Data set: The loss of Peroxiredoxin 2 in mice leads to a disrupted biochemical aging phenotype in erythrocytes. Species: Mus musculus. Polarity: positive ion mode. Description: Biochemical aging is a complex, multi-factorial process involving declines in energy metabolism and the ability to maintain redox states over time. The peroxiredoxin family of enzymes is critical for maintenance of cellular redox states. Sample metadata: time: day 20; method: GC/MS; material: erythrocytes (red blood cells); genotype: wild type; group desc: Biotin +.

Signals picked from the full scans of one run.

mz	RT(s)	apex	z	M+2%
346.2	590	6.5e4	-	-
72.1	590	1.4e5	-	-
77.2	590	1.1e5	-	-
195.2	590	9.7e4	-	-
314.4	590	6.7e4	-	-
74.1	590	2.1e5	-	-
133.1	590	1.5e5	-	-
347.3	590	1.3e5	1	-
154.3	590	1.2e5	-	-
126.1	590	1.1e5	-	-
149.1	590	1.1e5	-	-
129.1	590	9.9e4	-	-
246.4	590	9.4e4	-	-
144.2	590	9.2e4	-	-
130.2	590	8.6e4	-	-
301.2	590	7.5e4	-	-
203.1	590	7.5e4	-	-
139.2	590	7.3e4	-	-
221.2	590	6.6e4	-	-
132.5	590	6.1e4	-	-
232.2	590	6.0e4	-	-
245.3	590	2.2e5	-	-
131.1	590	1.6e5	-	-
146.4	590	1.6e5	-	-
148.2	590	1.4e5	-	-
128.1	590	1.2e5	-	-
115.0	590	9.4e4	-	-
218.2	590	7.8e4	-	-
56.1	590	7.3e4	-	-
127.4	590	7.3e4	-	-
59.1	590	7.3e4	-	-
227.2	590	7.2e4	-	-
188.2	590	6.0e4	-	-
157.0	591	9.8e4	-	-
119.1	591	6.9e4	-	-
299.2	591	2.7e5	-	-
315.3	591	2.2e5	-	-
300.1	591	1.5e5	-	-
387.3	591	8.4e4	-	-
211.1	591	7.0e4	-	-
66.1	591	6.0e4	-	-
216.7	591	5.9e4	-	-
118.6	592	6.9e4	-	-
317.1	592	7.3e4	-	-
315.0	592	2.4e5	-	-
298.7	592	1.2e5	-	-
225.1	592	7.4e4	-	-
193.1	592	7.0e4	-	-
443.3	592	6.3e4	-	-
96.1	592	6.1e4	-	-
129.0	593	1.0e5	-	-
77.2	593	1.1e5	-	-
66.0	597	6.0e4	-	-
209.0	598	7.7e4	-	-
312.2	598	1.2e5	1	23
194.1	598	9.1e4	-	-
237.1	598	7.8e4	-	-
206.7	599	1.8e5	-	-
96.1	599	7.4e4	-	-
281.1	601	1.4e5	1	-
116.1	601	1.7e5	-	-
356.1	601	7.4e4	-	-
390.3	601	6.6e4	-	-
142.0	601	5.9e4	-	-
212.1	601	2.5e5	-	-
77.0	601	2.5e5	-	-
459.2	601	2.3e5	1	-
223.4	601	1.9e5	-	-
143.2	601	1.8e5	-	-
134.1	601	1.7e5	-	-
316.1	601	1.6e5	-	-
341.1	601	1.6e5	1	-
285.0	601	1.4e5	1	-
206.2	601	1.2e5	-	-
189.2	601	1.2e5	-	-
193.0	601	9.8e4	-	-
296.4	601	7.8e4	-	-
165.1	601	6.7e4	-	-
135.1	601	6.5e4	-	-
88.2	601	6.0e4	-	-
203.2	602	2.6e5	-	-
127.0	602	2.5e5	-	-
328.1	602	2.4e5	1	23
191.2	602	2.2e5	-	-
210.1	602	2.1e5	-	-
58.1	602	2.1e5	-	-
160.1	602	2.0e5	1	22
303.1	602	2.0e5	1	5
91.1	602	1.9e5	-	-
57.2	602	1.9e5	-	-
213.1	602	1.8e5	-	-
102.0	602	1.7e5	-	-
115.0	602	1.7e5	-	-
238.0	602	1.7e5	-	-
175.2	602	1.6e5	-	-
86.1	602	1.3e5	-	-
144.1	602	1.2e5	-	-
70.1	602	1.2e5	-	-
204.2	602	1.1e5	-	-
196.2	602	1.1e5	-	-
169.1	602	1.0e5	-	-
174.1	602	9.9e4	-	-
65.1	602	9.3e4	-	-
192.1	602	8.7e4	-	-
61.1	602	8.7e4	-	-
190.2	602	8.6e4	-	-
60.1	602	8.6e4	-	-
56.1	602	8.5e4	-	-
330.0	602	8.5e4	1	-
314.2	602	8.5e4	-	-
159.1	602	8.0e4	-	-
317.3	602	7.9e4	1	-
194.8	602	7.7e4	-	-
176.2	602	7.5e4	-	-
313.2	602	7.2e4	-	-
129.0	602	7.1e4	-	-
150.1	602	6.8e4	-	-
239.1	602	6.7e4	-	-
155.1	602	6.6e4	-	-
123.7	602	6.0e4	-	-
240.1	602	5.9e4	-	-
55.1	602	1.8e5	-	-
163.3	602	1.8e5	-	-
71.1	602	1.5e5	-	-
208.1	602	1.5e5	-	-
222.3	602	1.4e5	-	-
85.7	602	1.3e5	-	-
119.0	602	1.3e5	-	-
194.0	602	1.1e5	-	-
93.0	602	1.0e5	-	-
118.1	602	9.6e4	-	-
90.2	602	8.5e4	-	-
69.1	602	8.1e4	-	-
153.1	602	7.5e4	-	-
128.0	602	7.4e4	-	-
66.1	602	6.7e4	-	-
161.0	602	6.5e4	-	-
209.1	602	9.4e4	-	-
63.0	602	7.3e4	-	-
326.9	602	6.8e4	-	-
265.2	604	2.0e5	-	-
217.1	604	1.4e5	-	-
206.2	604	1.1e5	-	-
280.5	604	6.4e4	-	-
76.6	605	8.2e4	-	-
361.1	606	1.1e5	1	-
256.8	606	1.2e5	-	-
271.3	606	1.0e5	-	-
256.0	606	6.0e4	-	-
273.3	607	8.8e4	-	-
241.0	607	7.7e4	-	-
230.2	607	7.2e4	-	-
255.2	607	6.0e4	-	-
75.1	607	2.5e5	-	-
74.0	607	1.5e5	-	-
146.4	607	1.1e5	-	-
59.0	607	7.2e4	-	-
132.2	607	6.9e4	-	-
86.1	607	6.0e4	-	-
72.6	607	2.3e5	-	-
174.1	607	1.8e5	1	14
149.2	607	8.0e4	-	-
133.3	607	7.1e4	-	-
100.1	607	7.1e4	-	-
141.5	607	6.7e4	-	-
206.7	608	2.6e5	-	-
72.2	609	7.2e4	-	-
157.1	610	1.7e5	1	-
256.2	610	1.3e5	1	-
142.2	610	9.1e4	-	-
209.1	611	7.8e4	-	-
69.0	611	8.2e4	-	-
76.9	612	1.0e5	-	-
299.2	612	7.4e4	-	-
132.9	614	1.0e5	-	-
96.2	614	6.9e4	-	-
75.3	615	9.2e4	-	-
206.3	615	1.0e5	-	-
217.2	616	1.8e5	-	-
72.4	616	9.4e4	-	-
146.5	617	1.1e5	-	-
281.1	617	1.2e5	-	-
221.3	617	7.3e4	-	-
221.1	618	7.4e4	-	-
206.7	618	2.7e5	-	-
72.2	619	8.3e4	-	-
77.1	619	1.1e5	-	-
75.0	620	2.7e5	-	-
217.2	620	1.0e5	-	-
191.1	620	8.6e4	-	-
131.0	620	6.5e4	-	-
129.0	620	1.7e5	-	-
285.2	620	1.6e5	-	-
117.2	620	1.1e5	-	-
74.1	620	1.1e5	-	-
55.2	620	7.8e4	-	-
116.9	620	1.6e5	-	-
283.2	621	6.0e4	-	-
133.1	621	7.7e4	-	-
74.7	622	1.0e5	-	-
69.2	622	6.2e4	-	-
146.1	622	9.0e4	-	-
327.1	624	1.1e5	-	-
327.9	624	7.5e4	1	-
298.8	625	6.6e4	-	-
133.3	626	7.5e4	-	-
209.1	626	8.6e4	1	-
208.1	627	1.8e5	-	-
149.2	627	1.5e5	-	-
264.2	627	6.3e4	-	-
74.1	628	7.5e4	-	-
129.0	628	6.9e4	-	-
66.2	629	6.5e4	-	-
96.1	629	8.8e4	-	-
58.1	630	6.2e4	-	-
76.3	630	7.8e4	-	-
146.2	630	8.8e4	-	-
520.3	630	6.9e4	-	-
188.1	630	2.3e5	-	-
518.3	630	1.2e5	1	-
429.2	630	9.2e4	-	-
187.4	630	7.6e4	-	-
57.1	630	6.8e4	-	-
172.0	630	6.2e4	-	-
428.2	631	1.5e5	-	-
217.2	631	1.1e5	-	-
148.2	631	1.1e5	-	-
189.2	631	1.1e5	-	-
99.9	631	7.7e4	-	-
72.2	631	1.4e5	-	-
218.2	633	1.8e5	-	-
96.2	633	9.1e4	-	-
190.1	633	8.0e4	-	-
221.3	633	7.3e4	-	-
131.2	633	7.1e4	-	-
72.2	633	1.5e5	-	-
129.0	633	1.4e5	-	-
103.2	633	1.3e5	-	-
189.3	633	1.0e5	-	-
201.5	633	9.6e4	-	-
143.1	633	7.4e4	-	-
202.3	634	1.4e5	-	-
189.0	634	1.3e5	-	-
116.9	634	8.2e4	-	-
146.0	634	7.5e4	-	-
71.6	634	7.0e4	-	-
208.9	635	7.9e4	-	-
105.1	636	2.5e5	-	-
104.1	636	2.4e5	-	-
90.3	636	2.4e5	-	-
79.1	636	1.2e5	-	-
56.1	636	1.1e5	-	-
119.1	636	1.1e5	-	-
117.1	636	9.3e4	-	-
102.9	636	8.1e4	-	-
115.3	636	6.9e4	-	-
161.2	636	5.9e4	-	-
55.1	636	2.8e5	-	-
77.1	636	1.8e5	-	-
78.1	636	1.5e5	-	-
65.0	636	1.2e5	-	-
69.0	636	1.0e5	-	-
134.2	636	7.3e4	-	-
70.1	636	6.7e4	-	-
103.1	636	6.5e4	-	-
133.0	637	2.1e5	-	-
149.2	637	9.1e4	-	-
209.2	637	8.6e4	-	-
96.0	637	7.7e4	-	-
88.9	637	7.0e4	-	-
191.2	638	2.6e5	1	18
189.2	638	1.7e5	-	-
72.5	638	1.3e5	-	-
204.2	638	1.3e5	-	-
205.3	638	1.1e5	-	-
217.2	638	9.1e4	-	-
190.0	638	7.9e4	-	-
231.1	638	5.9e4	-	-
74.1	639	9.9e4	-	-
103.3	639	5.9e4	-	-
209.0	639	6.3e4	-	-
96.3	642	7.0e4	-	-
95.8	642	9.8e4	-	-
206.4	642	1.4e5	-	-
154.1	643	2.8e5	-	-
254.2	643	1.1e5	-	-
153.3	643	1.0e5	-	-
173.7	643	1.8e5	-	-
155.1	644	1.7e5	-	-
86.1	644	1.5e5	-	-
228.2	644	1.5e5	-	-
127.3	644	1.4e5	-	-
145.9	644	1.4e5	-	-
130.1	644	1.2e5	-	-
148.1	644	1.2e5	-	-
69.1	644	1.1e5	-	-
229.3	644	1.0e5	-	-
115.1	644	8.9e4	-	-
58.9	644	8.9e4	-	-
299.1	644	8.4e4	-	-
434.2	644	8.3e4	-	-
129.2	644	8.2e4	-	-
96.2	644	8.1e4	-	-
126.2	644	7.7e4	-	-
100.4	644	7.5e4	-	-
176.1	644	7.4e4	-	-
88.1	644	7.3e4	-	-
87.2	644	7.0e4	-	-
202.2	644	6.9e4	-	-
102.3	644	6.8e4	-	-
57.2	644	6.5e4	-	-
175.2	644	2.4e5	-	-
100.0	644	2.3e5	-	-
133.0	644	1.7e5	-	-
316.3	644	1.5e5	-	-
77.0	644	1.4e5	-	-
59.1	644	1.4e5	-	-
200.2	644	1.2e5	-	-
131.2	644	9.4e4	-	-
114.2	644	9.4e4	-	-
157.1	644	8.5e4	-	-
71.1	644	8.1e4	-	-
55.2	644	7.3e4	-	-
134.2	644	6.8e4	-	-
329.1	644	6.7e4	1	-
218.2	644	6.6e4	-	-
217.3	644	6.5e4	-	-
132.1	644	6.2e4	-	-
190.5	644	6.1e4	-	-
186.2	644	6.0e4	-	-
155.6	644	1.6e5	-	-
146.3	644	9.3e4	-	-
206.2	644	8.8e4	-	-
281.2	645	1.3e5	-	-
189.3	646	6.0e4	-	-
191.2	646	1.1e5	-	-
243.4	647	9.6e4	-	-
128.9	647	7.3e4	-	-
55.2	647	6.3e4	-	-
76.1	649	7.2e4	-	-
131.0	651	6.5e4	-	-
146.4	651	7.4e4	-	-
299.2	653	8.5e4	-	-
205.3	653	6.2e4	-	-
117.2	653	6.0e4	-	-
146.9	653	2.7e5	-	-
69.0	654	8.1e4	-	-
149.1	655	8.2e4	-	-
209.2	655	1.0e5	-	-
55.2	655	6.2e4	-	-
132.9	655	7.3e4	-	-
72.2	656	7.1e4	-	-
205.9	656	1.1e5	-	-
72.6	657	1.1e5	-	-
74.2	657	7.7e4	-	-
77.2	657	9.3e4	-	-
149.1	658	1.3e5	-	-
218.2	659	2.5e5	-	-
219.2	659	1.2e5	-	-
145.4	659	7.0e4	-	-
143.3	659	6.6e4	-	-
131.2	659	6.3e4	-	-
202.4	659	2.4e5	-	-
129.1	659	2.3e5	-	-
190.2	659	2.3e5	-	-
305.2	659	1.8e5	1	-
146.3	659	1.5e5	-	-
133.0	659	1.4e5	-	-
117.1	659	1.3e5	-	-
103.1	659	1.2e5	-	-
59.1	659	7.0e4	-	-
243.2	659	6.9e4	-	-
231.2	659	6.9e4	-	-
72.1	660	1.4e5	-	-
201.5	660	8.2e4	-	-
209.1	660	9.4e4	-	-
299.1	661	8.8e4	-	-
281.2	662	1.3e5	-	-
96.2	662	8.8e4	-	-
206.3	662	7.1e4	-	-
204.2	663	2.0e5	-	-
298.9	663	8.1e4	-	-
69.1	663	6.5e4	-	-
133.1	664	1.3e5	1	-
221.2	665	6.9e4	-	-
146.4	665	6.6e4	-	-
206.2	665	9.0e4	-	-
72.2	665	6.0e4	-	-
217.2	667	8.9e4	-	-
148.1	668	1.2e5	-	-
74.1	669	8.1e4	-	-
72.2	670	7.6e4	-	-
147.9	670	6.4e4	-	-
209.2	671	1.1e5	-	-
76.8	671	1.0e5	-	-
206.7	672	2.3e5	-	-
77.1	672	9.7e4	-	-
281.1	673	1.1e5	-	-
282.1	673	7.3e4	-	-
191.2	673	9.1e4	-	-
